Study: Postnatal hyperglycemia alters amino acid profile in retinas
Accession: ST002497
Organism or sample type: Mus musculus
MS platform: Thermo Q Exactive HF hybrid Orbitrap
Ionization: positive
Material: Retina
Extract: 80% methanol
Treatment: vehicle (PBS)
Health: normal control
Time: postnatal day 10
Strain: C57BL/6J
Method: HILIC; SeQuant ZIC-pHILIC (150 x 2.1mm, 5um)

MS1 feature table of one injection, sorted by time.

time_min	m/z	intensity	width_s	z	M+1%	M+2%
12.80	221.0765	2.2e5	13	1	7	-
12.80	112.0509	1.8e5	15	-	-	-
12.80	184.1175	1.2e5	14	-	-	-
12.80	465.0784	7.4e4	12	-	-	-
12.80	271.1049	6.7e4	19	-	-	-
12.80	422.9783	6.4e4	12	-	-	-
12.80	192.0500	4.9e4	19	-	-	-
12.80	449.8799	3.8e4	13	3	77	-
12.80	372.0452	3.6e4	14	-	-	-
12.80	261.1077	3.2e4	11	-	-	-
12.80	248.0527	3.2e4	26	-	-	-
12.83	142.0571	2.3e5	9	-	-	-
12.83	338.0761	1.4e5	11	1	9	-
12.83	299.9698	9.6e4	23	-	-	-
12.83	240.0030	8.7e4	11	-	-	-
12.83	97.0290	7.9e4	13	-	-	-
12.83	478.9989	3.7e4	9	-	-	-
12.85	141.9962	1.5e5	10	-	-	-
12.85	248.0874	5.7e4	22	-	-	-
12.85	337.9797	4.4e4	15	-	-	-
12.90	98.9848	1.4e5	20	-	-	-
12.90	245.0380	9.1e4	16	-	-	-
12.90	379.9363	6.6e4	20	-	-	-
12.90	459.9027	5.8e4	12	-	-	-
12.90	145.0192	4.4e4	12	-	-	-
12.90	502.9447	4.1e4	14	-	-	-
12.94	184.0288	5.8e4	28	-	-	-
12.97	116.0111	9.3e4	19	-	-	-
12.97	271.0673	4.3e4	18	-	-	-
12.97	274.0710	4.1e4	18	-	-	-
12.99	336.8938	7.3e4	17	-	-	-
12.99	140.0108	5.1e4	20	-	-	-
12.99	353.9204	4.4e4	19	-	-	-
12.99	212.1518	4.3e4	32	-	-	-
13.01	335.0735	2.8e5	12	1	9	-
13.01	532.1874	3.6e4	13	-	-	-
13.03	256.9275	1.3e5	23	-	-	-
13.03	357.0555	3.7e4	11	-	-	-
13.05	459.1155	5.1e4	12	-	-	-
13.05	178.0168	3.6e4	17	-	-	-
